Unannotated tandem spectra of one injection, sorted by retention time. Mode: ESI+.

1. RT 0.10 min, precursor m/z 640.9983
102.057|0.62,
175.035|0.47,
176.070|0.43,
327.871|0.51,
431.874|0.43,
493.266|0.44,
508.790|0.43,
519.677|0.46,
522.004|0.61,
537.810|0.42,
542.027|0.60,
557.863|0.59,
560.929|0.46,
561.989|0.42,
564.853|0.45,
582.024|0.49,
602.022|1.00,
617.971|0.46

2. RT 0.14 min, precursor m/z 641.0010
328.995|0.34,
369.930|0.25,
431.019|0.25,
451.876|0.25,
460.790|0.32,
472.850|0.27,
507.800|0.34,
507.912|0.28,
522.827|0.25,
523.773|0.28,
531.027|0.27,
549.924|0.26,
556.770|0.27,
582.017|0.26,
585.722|0.35,
595.893|0.25,
602.020|1.00,
603.023|0.39

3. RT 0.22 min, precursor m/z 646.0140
173.139|0.11,
175.119|0.09,
221.052|0.12,
233.087|0.13,
251.060|0.11,
317.055|0.10,
330.155|0.12,
338.159|0.10,
340.112|0.10,
353.141|0.10,
368.099|0.09,
406.171|0.10,
409.065|0.13,
482.853|0.13,
509.046|0.09,
530.226|0.09,
543.996|0.09,
644.009|1.00

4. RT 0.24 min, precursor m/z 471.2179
96.923|0.39,
98.921|0.47,
104.994|0.28,
158.965|0.30,
162.054|0.31,
176.029|0.28,
176.065|0.83,
177.026|0.35,
191.040|1.00,
207.015|0.52,
214.004|0.26,
219.081|0.37,
222.867|0.43,
224.869|0.27,
233.051|0.85,
233.087|0.45,
306.178|0.24,
353.091|0.33

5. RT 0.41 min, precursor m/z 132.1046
80.109|0.12,
86.099|1.00,
87.101|0.09,
101.061|0.09,
103.055|0.13,
128.988|0.10

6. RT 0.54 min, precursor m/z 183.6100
82.065|0.08,
83.063|0.16,
91.054|0.09,
92.062|0.08,
93.046|0.29,
95.054|0.09,
96.065|0.08,
103.057|0.11,
105.069|0.08,
107.049|0.22,
108.084|0.10,
110.072|1.00,
119.050|0.08,
120.081|0.08,
123.044|0.17,
136.076|0.16,
146.996|0.08,
161.010|0.08

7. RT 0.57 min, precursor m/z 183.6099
83.063|0.24,
86.100|0.06,
87.105|0.06,
91.056|0.13,
93.047|0.23,
95.050|0.07,
98.100|0.07,
109.028|0.07,
110.072|1.00,
116.069|0.11,
119.052|0.08,
120.080|0.12,
120.955|0.06,
123.047|0.09,
136.075|0.09,
149.105|0.06,
156.075|0.07,
172.029|0.06

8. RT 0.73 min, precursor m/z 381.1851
98.061|0.14,
110.072|0.11,
114.091|0.18,
118.063|0.10,
120.083|0.21,
128.106|0.14,
132.042|0.11,
138.053|0.11,
146.058|0.11,
162.074|0.10,
162.107|0.11,
173.127|0.16,
176.086|0.11,
188.069|0.16,
203.054|1.00,
204.052|0.15,
215.141|0.11,
222.043|0.14

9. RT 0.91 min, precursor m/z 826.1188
188.071|0.54,
189.072|0.07,
203.051|0.12,
205.096|0.24,
206.101|0.03,
622.028|1.00,
623.032|0.16,
644.004|0.08

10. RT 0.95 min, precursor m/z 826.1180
146.059|0.04,
188.070|0.44,
189.073|0.05,
203.053|0.06,
205.096|0.22,
206.101|0.04,
622.029|1.00,
623.031|0.17,
644.008|0.05

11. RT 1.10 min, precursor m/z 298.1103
85.085|0.14,
86.101|0.15,
111.081|0.12,
136.063|1.00,
136.114|0.13,
142.090|0.11,
146.056|0.16,
148.071|0.13,
151.073|0.10,
152.126|0.12,
180.113|0.12,
194.181|0.11,
197.190|0.12,
202.114|0.13,
213.086|0.12,
215.091|0.13,
253.086|0.11,
278.899|0.11

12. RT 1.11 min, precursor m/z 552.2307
113.075|0.09,
136.076|0.41,
137.076|0.10,
142.048|0.08,
159.078|0.18,
187.070|0.08,
187.100|0.08,
188.109|0.08,
203.102|1.00,
215.137|0.13,
229.794|0.11,
241.153|0.08,
290.154|0.20,
293.126|0.09,
318.196|0.08,
332.216|0.09,
366.162|0.11,
451.234|0.08

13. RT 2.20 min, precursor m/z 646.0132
104.867|0.10,
167.080|0.08,
181.051|0.08,
223.075|0.09,
241.150|0.10,
257.160|0.08,
294.018|0.09,
357.665|0.09,
367.991|0.09,
416.042|0.09,
432.101|0.09,
472.116|0.09,
491.140|0.08,
510.572|0.11,
532.246|0.09,
644.011|1.00,
644.082|0.10,
646.018|0.08

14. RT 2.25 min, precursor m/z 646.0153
139.136|0.08,
184.124|0.07,
203.101|0.07,
229.119|0.13,
241.063|0.08,
256.062|0.08,
259.112|0.07,
289.973|0.08,
295.107|0.06,
373.864|0.09,
375.114|0.07,
414.167|0.07,
424.122|0.07,
482.055|0.08,
556.240|0.07,
586.911|0.07,
621.107|0.08,
644.012|1.00

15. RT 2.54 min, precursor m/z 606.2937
132.987|0.06,
136.084|0.12,
147.076|0.07,
218.071|0.08,
223.099|0.07,
224.095|0.08,
242.108|0.07,
244.129|1.00,
245.105|0.07,
245.133|0.16,
251.133|0.07,
255.165|0.08,
262.988|0.07,
313.994|0.07,
382.100|0.07,
416.967|0.06,
423.209|0.07,
523.259|0.07

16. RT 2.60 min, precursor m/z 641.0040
86.099|0.48,
141.063|0.42,
171.945|0.43,
204.976|0.50,
274.933|0.45,
296.197|0.39,
316.005|0.40,
338.130|0.55,
384.026|0.39,
395.244|0.39,
396.945|0.40,
413.261|0.38,
414.264|0.39,
500.098|0.39,
527.086|0.43,
527.976|0.55,
555.097|0.39,
602.023|1.00

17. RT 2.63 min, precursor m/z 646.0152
120.006|0.09,
131.926|0.09,
192.101|0.11,
196.058|0.10,
234.129|0.15,
250.944|0.10,
254.080|0.10,
353.998|0.10,
366.056|0.10,
406.812|0.10,
443.406|0.10,
459.265|0.10,
483.933|0.11,
487.390|0.11,
513.136|0.10,
589.235|0.09,
644.010|1.00,
644.223|0.09

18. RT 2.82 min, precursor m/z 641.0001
119.024|0.35,
212.981|0.32,
292.051|0.34,
313.142|0.34,
322.145|0.39,
330.924|0.34,
346.657|0.39,
386.246|0.32,
426.898|0.42,
460.440|0.39,
468.834|0.37,
479.992|0.35,
512.087|0.36,
540.081|0.46,
555.631|0.39,
602.015|1.00,
603.024|0.39,
630.716|0.33

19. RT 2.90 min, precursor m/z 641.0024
243.133|0.32,
274.933|0.33,
277.076|0.27,
290.088|0.29,
339.235|0.26,
386.937|0.34,
434.878|0.27,
455.985|0.62,
464.086|0.26,
484.843|0.28,
538.018|0.28,
550.097|0.28,
563.003|0.27,
582.036|0.30,
602.018|1.00,
605.056|0.27,
619.073|0.29,
622.029|0.30

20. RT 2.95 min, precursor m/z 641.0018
142.954|0.34,
183.146|0.34,
201.126|0.31,
261.058|0.34,
274.923|0.38,
296.985|0.39,
304.836|0.31,
305.135|0.36,
322.880|0.32,
346.187|0.45,
404.051|0.34,
448.898|0.46,
458.919|0.32,
515.296|0.32,
568.748|0.38,
579.891|0.33,
581.947|0.32,
602.027|1.00

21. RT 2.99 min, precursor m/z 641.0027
133.052|0.28,
176.073|0.23,
235.107|0.22,
280.851|0.25,
287.062|0.24,
312.966|0.24,
389.071|0.31,
393.969|0.22,
436.077|0.27,
482.819|0.23,
504.986|0.33,
519.016|0.22,
540.021|0.23,
562.029|0.23,
602.031|1.00,
602.120|0.22,
603.021|0.22,
603.051|0.28

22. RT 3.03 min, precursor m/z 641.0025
180.148|0.51,
233.069|0.45,
253.979|0.46,
264.173|0.47,
270.936|0.53,
316.048|0.44,
356.238|0.45,
357.146|0.47,
408.999|0.51,
413.969|0.44,
475.179|0.54,
544.850|0.45,
573.175|0.43,
602.014|1.00,
607.817|0.48,
619.973|0.52,
622.027|0.67,
640.997|0.54

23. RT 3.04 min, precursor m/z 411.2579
80.002|0.11,
97.084|0.08,
116.070|0.23,
117.086|0.10,
125.108|0.08,
127.978|0.10,
153.103|0.14,
161.020|0.09,
171.147|0.20,
199.142|0.10,
213.121|1.00,
214.122|0.11,
215.087|0.09,
215.134|0.19,
259.029|0.08,
268.159|0.09,
300.069|0.09,
312.195|0.11

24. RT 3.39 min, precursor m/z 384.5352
84.045|0.22,
101.073|0.19,
110.072|1.00,
155.093|0.44,
181.096|0.12,
183.148|0.15,
207.125|0.14,
217.118|0.21,
221.104|0.14,
235.119|0.30,
237.123|0.12,
244.167|0.15,
249.098|0.17,
250.100|0.15,
259.134|0.25,
266.122|0.36,
300.141|0.10,
363.175|0.20

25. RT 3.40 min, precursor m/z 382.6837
110.072|1.00,
111.075|0.08,
127.087|0.10,
138.065|0.09,
155.091|0.46,
181.097|0.13,
202.110|0.10,
207.127|0.21,
217.119|0.10,
219.105|0.11,
235.117|0.30,
244.169|0.09,
249.096|0.20,
259.135|0.09,
266.124|0.47,
315.147|0.13,
345.165|0.17,
363.178|0.14

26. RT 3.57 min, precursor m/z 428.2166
84.048|0.40,
101.072|0.32,
110.072|1.00,
155.122|0.24,
162.122|0.23,
181.099|0.32,
183.147|0.75,
187.072|0.34,
197.131|0.43,
197.161|0.26,
199.104|0.31,
207.125|0.33,
217.122|0.39,
266.124|0.29,
269.104|0.63,
316.185|0.23,
363.176|0.30,
397.162|0.31

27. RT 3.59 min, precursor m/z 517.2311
101.023|0.15,
164.037|0.15,
179.084|0.13,
182.046|0.73,
183.149|0.22,
197.094|0.35,
201.122|0.14,
225.089|0.20,
229.099|0.13,
229.156|1.00,
230.157|0.18,
236.141|0.15,
245.109|0.13,
246.038|0.13,
285.126|0.21,
289.088|0.28,
312.187|0.13,
315.158|0.14

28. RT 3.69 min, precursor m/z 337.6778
101.073|0.16,
115.087|0.22,
120.080|0.09,
127.087|0.10,
129.103|0.10,
130.050|0.82,
136.076|0.54,
143.118|0.51,
147.077|0.47,
167.117|0.10,
171.115|0.14,
214.083|0.10,
217.135|0.11,
227.101|0.33,
233.128|0.58,
244.128|1.00,
245.133|0.15,
261.123|0.16

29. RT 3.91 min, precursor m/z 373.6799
111.097|0.19,
120.079|0.22,
129.104|0.23,
130.088|0.33,
136.076|0.21,
139.084|0.16,
147.113|0.24,
148.045|0.16,
154.092|0.18,
155.080|0.18,
167.081|0.58,
178.048|0.38,
181.095|0.20,
195.077|1.00,
206.109|0.22,
217.129|0.20,
233.136|0.15,
244.166|0.45

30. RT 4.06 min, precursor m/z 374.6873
84.083|0.14,
86.099|0.18,
102.057|0.16,
120.082|0.15,
122.059|0.27,
129.101|0.27,
130.086|0.41,
147.113|0.45,
167.081|0.77,
185.092|0.48,
188.074|0.14,
197.129|0.13,
217.132|0.49,
226.155|0.19,
233.093|0.16,
244.164|1.00,
245.127|0.36,
245.167|0.18

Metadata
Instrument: maxis
Preparation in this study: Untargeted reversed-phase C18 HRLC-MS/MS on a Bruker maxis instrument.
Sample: medium: RPMI; run type: medium control
Project: UCSD U01 iARM Preliminary Metabolomics Untargeted RP-C18
